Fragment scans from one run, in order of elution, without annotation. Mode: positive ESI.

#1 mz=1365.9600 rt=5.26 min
{"ions": [[414.2991, 264], [430.2943, 154], [432.3094, 280], [448.3041, 140], [450.3202, 999], [451.3236, 293], [466.3150, 463], [467.3192, 137], [899.6360, 136], [915.6321, 132]]}

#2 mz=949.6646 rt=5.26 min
{"ions": [[412.2837, 806], [413.2882, 261], [414.2985, 319], [415.2998, 129], [430.2939, 759], [431.2996, 278], [448.3037, 450], [449.3086, 154], [466.3153, 999], [467.3192, 304]]}

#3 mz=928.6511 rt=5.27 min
{"ions": [[337.2518, 161], [412.2830, 999], [413.2863, 162], [414.2980, 945], [415.3013, 190], [430.2936, 839], [432.3080, 287], [448.3046, 415], [450.3195, 320], [466.3151, 788]]}

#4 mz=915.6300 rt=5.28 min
{"ions": [[337.2513, 104], [412.2827, 500], [413.2864, 144], [414.2982, 999], [415.3012, 272], [428.3139, 192], [430.2930, 295], [432.3083, 291], [448.3036, 97], [450.3190, 293]]}

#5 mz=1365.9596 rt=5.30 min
{"ions": [[414.2970, 270], [430.2932, 205], [432.3086, 307], [448.3059, 182], [450.3191, 999], [451.3235, 324], [464.3356, 246], [466.3141, 625], [467.3179, 193], [915.6316, 139]]}

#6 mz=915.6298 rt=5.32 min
{"ions": [[337.2506, 134], [412.2827, 632], [413.2863, 190], [414.2980, 999], [415.3023, 274], [428.3144, 161], [430.2927, 388], [432.3074, 265], [450.3185, 274], [466.3148, 132]]}

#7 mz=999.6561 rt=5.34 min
{"ions": [[396.2886, 183], [412.2823, 735], [413.2870, 227], [414.2973, 334], [430.2939, 871], [431.2969, 227], [448.3044, 480], [466.3146, 999], [467.3172, 288], [531.3773, 265]]}

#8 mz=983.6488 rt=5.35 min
{"ions": [[412.2824, 811], [413.2859, 214], [414.2977, 999], [415.3011, 268], [430.2933, 509], [431.2973, 172], [432.3079, 370], [448.3041, 182], [450.3201, 408], [466.3146, 206]]}

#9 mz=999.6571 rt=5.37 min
{"ions": [[412.2816, 715], [413.2874, 207], [414.2970, 210], [430.2933, 813], [431.2982, 205], [448.3033, 411], [466.3142, 999], [467.3183, 298], [513.3658, 156], [531.3768, 186]]}

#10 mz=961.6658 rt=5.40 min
{"ions": [[337.2495, 113], [412.2830, 382], [413.2885, 130], [414.2986, 999], [415.3032, 114], [430.2936, 230], [432.3078, 272], [441.2983, 214], [450.3201, 256], [459.3106, 303]]}

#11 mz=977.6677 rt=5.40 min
{"ions": [[337.2518, 220], [412.2838, 999], [414.2979, 198], [428.3104, 246], [430.2927, 724], [441.2985, 180], [448.3039, 392], [459.3082, 334], [466.3151, 674], [467.3172, 175]]}

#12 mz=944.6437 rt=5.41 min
{"ions": [[337.2541, 152], [412.2816, 841], [413.2853, 139], [414.2981, 882], [415.3014, 259], [430.2927, 887], [432.3087, 188], [448.3025, 411], [466.3139, 999], [467.3170, 127]]}

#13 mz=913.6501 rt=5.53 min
{"ions": [[412.2827, 878], [413.2841, 222], [414.2989, 999], [415.3015, 245], [428.3146, 576], [429.3177, 182], [430.2930, 464], [432.3096, 231], [450.3182, 167], [466.3162, 156]]}

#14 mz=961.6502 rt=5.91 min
{"ions": [[104.1057, 80], [184.0723, 214], [478.3274, 53], [496.3387, 999], [497.3415, 273], [498.3448, 47]]}

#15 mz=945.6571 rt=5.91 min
{"ions": [[104.1053, 120], [184.0726, 253], [412.2841, 236], [430.2944, 252], [431.2997, 64], [448.3049, 125], [466.3151, 326], [467.3181, 70], [496.3376, 999], [497.3418, 259]]}

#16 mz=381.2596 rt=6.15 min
{"ions": [[105.0690, 112], [119.0816, 71], [121.0974, 63], [175.1481, 72], [197.1312, 99], [287.2173, 67], [347.2372, 74], [361.2319, 82], [379.2396, 155], [381.2578, 999]]}

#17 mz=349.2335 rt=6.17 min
{"ions": [[105.0663, 55], [117.0679, 63], [133.0604, 67], [133.0961, 50], [163.1192, 58], [171.1168, 49], [195.0964, 95], [227.1830, 49], [347.2287, 54], [349.2316, 999]]}

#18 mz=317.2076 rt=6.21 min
{"ions": [[105.0696, 240], [122.0772, 217], [131.0860, 252], [135.1136, 296], [136.0975, 244], [147.1107, 217], [148.0965, 254], [149.1281, 213], [201.1575, 246], [317.2103, 999]]}

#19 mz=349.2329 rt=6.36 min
{"ions": [[95.0835, 37], [105.0695, 34], [109.0987, 46], [119.0835, 46], [137.0935, 30], [147.1167, 43], [183.1175, 28], [209.1180, 29], [347.2190, 42], [349.2333, 999]]}

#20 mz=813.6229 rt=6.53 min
{"ions": [[184.0727, 689], [185.0754, 46], [235.1693, 44], [339.2635, 86], [371.2063, 49], [371.2923, 999], [372.2957, 245], [407.2699, 54], [488.2989, 223], [489.3036, 75]]}

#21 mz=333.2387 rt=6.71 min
{"ions": [[98.9771, 775], [105.0658, 852], [106.0718, 976], [147.1127, 999], [189.1134, 829], [201.1353, 937], [217.1868, 961], [265.2656, 798], [305.2901, 836], [316.2965, 775]]}

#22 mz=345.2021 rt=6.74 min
{"ions": [[95.0691, 66], [119.0846, 80], [123.0753, 100], [123.0996, 66], [135.1098, 71], [159.1150, 67], [184.0758, 115], [187.1459, 71], [327.0768, 93], [345.2028, 999]]}

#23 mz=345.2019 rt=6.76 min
{"ions": [[109.0650, 71], [119.0857, 119], [129.0695, 72], [133.1019, 85], [146.1021, 95], [159.1146, 69], [161.1312, 77], [201.0726, 68], [343.2271, 136], [345.2017, 999]]}

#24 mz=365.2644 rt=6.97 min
{"ions": [[107.0613, 73], [107.0844, 67], [184.0647, 64], [235.1241, 161], [277.1347, 73], [317.1744, 141], [335.1894, 176], [336.1733, 54], [363.2466, 429], [365.2658, 999]]}

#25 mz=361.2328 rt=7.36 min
{"ions": [[123.1149, 37], [157.0954, 34], [175.1165, 39], [184.0785, 52], [194.1172, 38], [285.2332, 34], [329.1994, 164], [341.1693, 35], [359.2164, 58], [361.2344, 999]]}

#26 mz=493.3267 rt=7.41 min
{"ions": [[121.0911, 29], [173.1182, 17], [184.0736, 58], [306.1657, 20], [336.3233, 22], [490.3141, 36], [491.2894, 15], [491.3417, 27], [491.3834, 19], [493.3291, 999]]}

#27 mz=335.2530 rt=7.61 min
{"ions": [[95.0847, 83], [105.0657, 103], [119.0768, 81], [135.1161, 123], [171.1195, 85], [207.1815, 103], [317.2717, 93], [318.2977, 90], [333.1632, 116], [335.2565, 999]]}

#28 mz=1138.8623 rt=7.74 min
{"ions": [[146.9798, 156], [184.0719, 104], [597.4836, 143], [598.4882, 62], [721.4775, 281], [722.4830, 94], [723.4941, 61], [780.5536, 999], [781.5530, 408], [782.5543, 233]]}

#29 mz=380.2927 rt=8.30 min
{"ions": [[130.0622, 43], [156.0779, 29], [168.0797, 50], [182.0962, 23], [183.0662, 30], [184.0747, 51], [196.0732, 49], [198.0899, 40], [352.2989, 110], [380.2915, 999]]}

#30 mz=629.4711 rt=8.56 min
{"ions": [[264.2412, 22], [264.2647, 35], [331.2184, 54], [349.2310, 418], [350.2379, 139], [627.4475, 59], [627.4791, 46], [627.5386, 30], [627.5803, 56], [629.4736, 999]]}

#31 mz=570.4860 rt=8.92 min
{"ions": [[284.2906, 38], [510.2680, 26], [521.5235, 28], [536.5422, 33], [550.5141, 96], [551.5145, 52], [568.4064, 35], [568.5187, 48], [568.5719, 76], [570.4891, 999]]}

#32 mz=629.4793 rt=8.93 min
{"ions": [[209.1182, 161], [249.1463, 203], [347.2208, 92], [349.2333, 999], [350.1989, 53], [350.2398, 165], [351.2350, 52], [373.2315, 50], [627.4658, 132], [629.4791, 484]]}

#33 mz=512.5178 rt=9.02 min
{"ions": [[224.2327, 13], [236.2386, 92], [264.2686, 32], [265.2721, 12], [481.2711, 22], [510.1915, 18], [510.2806, 224], [510.3615, 11], [510.5038, 31], [512.5156, 999]]}

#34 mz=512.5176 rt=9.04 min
{"ions": [[236.2339, 39], [264.2687, 45], [282.2795, 8], [284.2911, 8], [314.2964, 8], [481.2777, 7], [510.2817, 155], [510.3529, 11], [510.4989, 30], [512.5168, 999]]}

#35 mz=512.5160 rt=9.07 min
{"ions": [[236.2393, 13], [256.2615, 7], [264.2711, 7], [282.2815, 9], [283.2554, 8], [510.1248, 6], [510.2799, 148], [510.3898, 12], [510.4974, 32], [512.5174, 999]]}

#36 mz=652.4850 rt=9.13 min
{"ions": [[261.1447, 64], [264.2691, 102], [275.1237, 150], [278.2802, 141], [296.2819, 56], [373.2283, 79], [584.4014, 89], [584.4997, 999], [585.5058, 477], [586.5101, 93]]}

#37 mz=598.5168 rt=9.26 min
{"ions": [[347.1836, 17], [598.5125, 999]]}

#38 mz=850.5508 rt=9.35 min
{"ions": [[146.9799, 999], [355.0682, 275], [359.0218, 223], [578.5123, 207], [599.5005, 503], [600.5018, 253], [723.4869, 535], [782.5635, 899], [783.5686, 493], [784.5771, 208]]}

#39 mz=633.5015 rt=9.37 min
{"ions": [[209.1139, 87], [264.2694, 112], [278.2856, 89], [349.2335, 357], [562.5109, 145], [630.4874, 88], [630.6082, 80], [631.4869, 342], [631.6085, 93], [633.5001, 999]]}

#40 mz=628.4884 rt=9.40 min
{"ions": [[560.3542, 43], [560.4972, 999], [561.5012, 406], [562.5077, 102]]}

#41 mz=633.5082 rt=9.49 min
{"ions": [[235.1313, 43], [264.2644, 59], [349.2358, 408], [350.2327, 48], [351.2452, 27], [562.5214, 33], [630.5157, 56], [631.5017, 88], [631.5992, 41], [633.5051, 999]]}

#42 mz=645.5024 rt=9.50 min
{"ions": [[209.1134, 175], [263.1589, 197], [363.2510, 746], [364.2538, 126], [510.2861, 205], [586.5138, 454], [587.5176, 200], [643.4470, 111], [643.4926, 253], [645.5035, 999]]}

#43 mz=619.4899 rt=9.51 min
{"ions": [[209.1133, 196], [363.2522, 330], [364.2556, 142], [540.0075, 444], [558.0079, 163], [560.4843, 240], [561.4972, 132], [616.4973, 238], [617.5060, 214], [619.4857, 999]]}

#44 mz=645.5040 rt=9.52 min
{"ions": [[209.1131, 300], [363.2510, 548], [364.2426, 178], [574.5250, 112], [586.5104, 215], [587.5203, 105], [643.4454, 163], [643.5284, 170], [643.6204, 113], [645.4982, 999]]}

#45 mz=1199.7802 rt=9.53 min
{"ions": [[146.9885, 24], [563.2225, 33], [577.5409, 21], [730.2892, 22], [731.4216, 33], [732.4119, 25], [782.5594, 44], [783.5732, 22], [1197.7599, 56], [1199.7754, 999]]}

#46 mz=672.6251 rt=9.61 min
{"ions": [[364.3336, 8], [601.5251, 39], [602.5278, 17], [606.5348, 7], [669.4816, 9], [669.5436, 9], [669.6445, 9], [670.5198, 14], [670.6201, 7], [672.6248, 999]]}

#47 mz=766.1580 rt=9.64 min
{"ions": [[146.9836, 155], [184.0727, 681], [185.0745, 224], [216.9216, 73], [223.0503, 65], [225.0389, 59], [301.0602, 62], [574.5146, 72], [585.4764, 59], [766.1582, 999]]}

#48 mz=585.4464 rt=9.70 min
{"ions": [[161.1356, 57], [254.2833, 76], [331.2217, 151], [332.2307, 63], [532.5550, 66], [550.5527, 66], [551.5568, 71], [556.4592, 55], [583.4777, 53], [585.4497, 999]]}

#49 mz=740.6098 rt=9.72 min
{"ions": [[184.0736, 67], [601.5308, 77], [672.5261, 104], [672.6246, 999], [673.6242, 420], [674.6241, 91]]}

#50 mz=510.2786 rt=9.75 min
{"ions": [[228.2362, 10], [240.2745, 10], [256.2471, 15], [267.1241, 11], [352.3513, 10], [508.2609, 44], [508.4488, 11], [508.4916, 10], [508.5760, 45], [510.2768, 999]]}

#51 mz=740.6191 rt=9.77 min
{"ions": [[184.0728, 116], [672.6211, 999], [673.6289, 443], [674.6153, 56], [674.6470, 85]]}

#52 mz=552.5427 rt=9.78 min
{"ions": [[256.2644, 71], [264.2663, 367], [278.2826, 219], [280.2936, 69], [298.2881, 94], [298.3098, 150], [494.2810, 145], [536.5385, 133], [550.6378, 128], [552.5469, 999]]}

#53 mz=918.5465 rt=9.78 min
{"ions": [[146.9785, 614], [577.4904, 180], [577.5301, 171], [599.4886, 345], [600.5063, 322], [723.4943, 591], [724.4748, 247], [782.5634, 999], [783.5679, 539], [784.5659, 194]]}

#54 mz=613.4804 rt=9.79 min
{"ions": [[167.0541, 449], [239.0932, 852], [283.2609, 463], [285.0055, 518], [299.0604, 722], [331.2209, 999], [355.0682, 790], [356.0679, 557], [357.0696, 422], [613.4833, 959]]}

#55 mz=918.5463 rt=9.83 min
{"ions": [[146.9803, 788], [216.9197, 191], [226.9474, 219], [577.5081, 144], [599.4986, 442], [600.5107, 212], [723.4907, 519], [724.5054, 199], [782.5677, 999], [783.5709, 665]]}

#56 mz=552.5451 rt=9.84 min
{"ions": [[250.2562, 48], [264.2646, 182], [265.2704, 97], [278.2819, 200], [298.3087, 55], [494.2749, 104], [536.5222, 81], [550.5779, 83], [550.6216, 163], [552.5510, 999]]}

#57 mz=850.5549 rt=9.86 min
{"ions": [[146.9803, 765], [216.9214, 174], [510.2786, 148], [577.5177, 256], [599.5027, 461], [600.5002, 251], [723.4901, 572], [724.4948, 308], [782.5690, 999], [783.5618, 306]]}

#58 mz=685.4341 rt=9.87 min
{"ions": [[685.4338, 999]]}

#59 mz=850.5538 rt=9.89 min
{"ions": [[146.9802, 769], [185.1143, 219], [187.0977, 199], [216.9203, 360], [577.5196, 235], [599.4979, 580], [600.4962, 280], [723.4855, 524], [782.5685, 999], [783.5757, 517]]}

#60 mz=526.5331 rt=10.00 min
{"ions": [[228.0365, 21], [264.2695, 39], [268.2999, 21], [310.1989, 19], [366.3460, 20], [524.4061, 26], [524.5197, 84], [524.5647, 52], [526.5327, 999]]}

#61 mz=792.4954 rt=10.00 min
{"ions": [[158.9624, 999], [159.9660, 65], [184.0719, 739], [185.0736, 96], [226.9501, 621], [588.5316, 487], [589.4901, 91], [589.5397, 113], [789.5893, 48], [789.6481, 57]]}

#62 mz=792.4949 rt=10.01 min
{"ions": [[146.9780, 282], [158.9621, 927], [184.0737, 999], [185.0770, 98], [226.9511, 819], [588.4291, 76], [588.5312, 498], [589.5163, 135], [666.4838, 61], [789.6053, 107]]}

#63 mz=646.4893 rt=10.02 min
{"ions": [[264.2646, 167], [363.2510, 150], [508.2576, 146], [510.2843, 999], [511.2846, 489], [588.5289, 589], [589.5256, 264], [590.5154, 149], [643.5330, 145], [644.5298, 124]]}

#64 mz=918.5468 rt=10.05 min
{"ions": [[146.9786, 711], [216.9261, 309], [226.9469, 258], [510.2771, 242], [577.5093, 197], [599.5067, 353], [723.4942, 386], [782.5609, 999], [783.5565, 424], [784.5682, 236]]}

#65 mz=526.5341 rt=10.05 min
{"ions": [[200.9478, 27], [254.2756, 37], [255.2857, 36], [268.3002, 44], [296.3305, 58], [310.3522, 28], [523.6016, 34], [524.2463, 32], [524.5228, 73], [526.5330, 999]]}

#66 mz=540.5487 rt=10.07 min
{"ions": [[107.0859, 8], [135.0014, 33], [200.9561, 11], [264.2699, 17], [266.2825, 10], [270.9820, 11], [282.2794, 12], [538.4194, 15], [538.5341, 93], [540.5505, 999]]}

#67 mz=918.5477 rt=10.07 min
{"ions": [[146.9826, 622], [216.9217, 261], [577.5173, 227], [599.5008, 441], [600.5026, 213], [723.4945, 403], [724.4995, 199], [782.5704, 999], [783.5731, 495], [784.5834, 197]]}

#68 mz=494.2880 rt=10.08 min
{"ions": [[107.0823, 26], [134.9866, 48], [158.9655, 26], [491.3015, 42], [494.2895, 999]]}

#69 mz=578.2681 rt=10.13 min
{"ions": [[210.1102, 406], [266.2792, 106], [278.2156, 44], [278.2830, 999], [279.2816, 119], [296.2914, 170], [297.2930, 44], [510.2776, 290], [511.2849, 91], [575.4971, 45]]}

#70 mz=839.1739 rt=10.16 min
{"ions": [[146.9779, 143], [184.0380, 117], [184.0687, 353], [299.0537, 150], [355.0702, 161], [356.0652, 139], [357.0651, 160], [782.5625, 180], [783.5703, 93], [839.1724, 999]]}

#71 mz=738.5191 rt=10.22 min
{"ions": [[184.0725, 230], [602.4062, 46], [602.5463, 999], [603.4323, 45], [603.4938, 62], [603.5505, 555], [604.5500, 101]]}

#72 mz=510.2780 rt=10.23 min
{"ions": [[158.9646, 10], [193.0556, 11], [256.2647, 17], [283.2664, 15], [492.2513, 18], [508.2170, 18], [508.2682, 114], [508.4421, 15], [508.5782, 23], [510.2804, 999]]}

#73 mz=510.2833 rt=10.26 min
{"ions": [[96.0284, 9], [132.0969, 9], [225.0746, 8], [247.1025, 9], [386.1679, 8], [492.2542, 14], [508.2683, 68], [508.5633, 11], [510.2811, 999]]}

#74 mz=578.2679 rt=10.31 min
{"ions": [[250.2410, 115], [264.2633, 379], [266.2822, 56], [278.2830, 383], [296.2971, 74], [508.2651, 84], [510.2766, 999], [511.2811, 302], [530.5238, 119], [575.5011, 61]]}

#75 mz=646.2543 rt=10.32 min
{"ions": [[508.2267, 69], [508.2611, 107], [510.2786, 999], [511.1981, 73], [511.2734, 384], [512.2487, 67], [512.2945, 92], [643.5383, 98], [644.5215, 118], [644.5598, 115]]}

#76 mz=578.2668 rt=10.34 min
{"ions": [[264.2592, 136], [266.2846, 100], [278.2824, 303], [296.2921, 83], [508.2594, 78], [510.2770, 999], [511.2799, 273], [513.2860, 55], [530.5237, 78], [575.5013, 93]]}

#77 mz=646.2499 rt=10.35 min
{"ions": [[278.2818, 76], [281.1274, 52], [508.2573, 67], [509.2515, 62], [510.1715, 72], [510.2796, 999], [511.2811, 260], [643.5151, 51], [643.5778, 91], [644.5611, 43]]}

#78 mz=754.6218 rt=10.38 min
{"ions": [[146.9811, 256], [184.0713, 342], [494.2527, 66], [494.2855, 78], [510.2826, 142], [573.4963, 72], [686.6393, 999], [687.5403, 76], [687.6468, 444], [688.6356, 89]]}

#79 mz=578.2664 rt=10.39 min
{"ions": [[264.2377, 52], [278.2751, 65], [508.2584, 112], [509.2590, 61], [510.1443, 72], [510.2793, 999], [511.2799, 231], [512.2891, 58], [530.5394, 96], [575.4881, 51]]}

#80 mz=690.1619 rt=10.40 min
{"ions": [[225.0416, 151], [239.0893, 159], [241.0937, 175], [361.0263, 310], [411.2979, 274], [510.2768, 269], [686.6447, 651], [687.6434, 999], [688.6415, 302], [690.1518, 485]]}

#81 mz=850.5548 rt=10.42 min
{"ions": [[146.9807, 999], [510.2798, 298], [577.5128, 304], [599.5015, 596], [600.5049, 200], [723.4982, 509], [724.4932, 325], [782.5739, 957], [783.5710, 405], [784.5689, 119]]}

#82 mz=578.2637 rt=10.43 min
{"ions": [[278.2705, 96], [508.2198, 50], [508.2662, 109], [509.2641, 66], [510.2769, 999], [511.2144, 61], [511.2850, 399], [512.2750, 65], [531.5354, 63], [575.5376, 49]]}

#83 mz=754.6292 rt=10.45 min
{"ions": [[146.9544, 113], [146.9828, 549], [184.0765, 266], [551.5007, 118], [573.4517, 126], [574.4717, 171], [686.6456, 999], [687.6362, 433], [697.4585, 123], [751.6099, 132]]}

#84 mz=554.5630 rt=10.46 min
{"ions": [[149.0152, 48], [216.9257, 51], [354.9787, 44], [390.2196, 46], [494.2823, 129], [551.5347, 55], [552.4311, 100], [552.4753, 67], [552.5450, 332], [554.5670, 999]]}

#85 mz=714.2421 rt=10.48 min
{"ions": [[508.2366, 137], [509.2785, 70], [510.1988, 70], [510.2782, 999], [511.2864, 187], [512.2776, 51], [646.2590, 141], [647.5672, 53], [648.2610, 54], [711.5764, 52]]}

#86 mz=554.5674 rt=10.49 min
{"ions": [[107.0783, 28], [158.9665, 33], [204.9418, 25], [226.9432, 32], [494.2191, 23], [494.2818, 66], [551.6252, 24], [552.4114, 24], [552.5478, 169], [554.5633, 999]]}

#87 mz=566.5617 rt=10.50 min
{"ions": [[158.9658, 60], [226.9492, 105], [264.2657, 32], [265.2692, 21], [495.2846, 32], [510.2823, 71], [563.6013, 22], [564.4167, 22], [564.5631, 27], [566.5639, 999]]}

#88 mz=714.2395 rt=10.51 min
{"ions": [[369.3381, 62], [494.2653, 62], [508.2708, 70], [510.2021, 107], [510.2751, 999], [511.2840, 317], [512.2860, 104], [646.2577, 157], [647.2538, 75], [712.6149, 106]]}

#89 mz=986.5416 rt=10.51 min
{"ions": [[146.9795, 163], [226.9520, 144], [510.2718, 136], [599.5065, 150], [646.2515, 149], [723.4886, 262], [724.5060, 170], [782.5585, 999], [783.5752, 498], [784.5228, 114]]}

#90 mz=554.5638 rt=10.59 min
{"ions": [[263.1597, 16], [355.0432, 18], [422.9846, 16], [483.2753, 17], [494.2607, 17], [495.2722, 16], [551.6312, 32], [552.5417, 138], [554.5630, 999]]}

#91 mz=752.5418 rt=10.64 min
{"ions": [[146.9832, 62], [616.5677, 999], [617.5676, 414], [618.5775, 123], [686.6409, 101], [687.6334, 43]]}

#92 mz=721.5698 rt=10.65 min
{"ions": [[161.1344, 56], [351.2072, 70], [353.2289, 999], [354.2284, 270], [355.2499, 44], [369.3542, 65], [510.2947, 55], [542.4802, 44], [719.5723, 115], [721.5792, 856]]}

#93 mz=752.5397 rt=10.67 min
{"ions": [[616.5582, 999], [617.5646, 399], [618.5615, 99], [686.5948, 60], [686.6378, 133], [687.6469, 68], [709.3852, 138], [710.3705, 52], [710.3954, 55], [711.3795, 99]]}

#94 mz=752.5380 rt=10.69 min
{"ions": [[146.9798, 78], [616.5630, 999], [617.5741, 470], [618.5699, 119], [686.6293, 263], [709.3791, 605], [710.3829, 260], [711.3282, 109], [711.3816, 337], [712.3892, 135]]}

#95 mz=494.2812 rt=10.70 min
{"ions": [[125.9372, 31], [187.0362, 35], [240.9958, 34], [283.0705, 32], [339.3475, 31], [357.0990, 31], [414.8265, 31], [492.3680, 31], [494.2847, 999]]}

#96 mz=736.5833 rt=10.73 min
{"ions": [[184.0718, 505], [270.9742, 47], [351.2284, 47], [367.2063, 51], [668.5893, 999], [669.5109, 80], [669.6006, 415], [670.5995, 97], [733.5486, 65], [734.5759, 81]]}

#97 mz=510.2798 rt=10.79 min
{"ions": [[109.0995, 7], [120.0053, 7], [189.1536, 7], [256.1886, 7], [492.2804, 17], [493.2504, 11], [508.0305, 8], [508.2688, 65], [510.2788, 999]]}

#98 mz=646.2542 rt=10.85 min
{"ions": [[264.2672, 157], [508.2638, 130], [510.1759, 63], [510.2749, 999], [511.2837, 268], [512.2870, 74], [642.5840, 43], [643.5709, 124], [644.6246, 49]]}

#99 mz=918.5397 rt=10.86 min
{"ions": [[146.9789, 523], [226.9505, 127], [510.2632, 158], [577.5137, 192], [599.4946, 365], [600.4910, 224], [723.4932, 391], [724.4903, 175], [782.5668, 999], [783.5652, 486]]}

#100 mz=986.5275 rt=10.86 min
{"ions": [[146.9756, 196], [226.9477, 177], [510.2788, 207], [599.4965, 207], [723.4768, 260], [724.5062, 147], [782.5647, 999], [783.4921, 199], [783.5716, 379], [784.5727, 140]]}

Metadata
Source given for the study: animalia
Acquired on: maXis
Preparation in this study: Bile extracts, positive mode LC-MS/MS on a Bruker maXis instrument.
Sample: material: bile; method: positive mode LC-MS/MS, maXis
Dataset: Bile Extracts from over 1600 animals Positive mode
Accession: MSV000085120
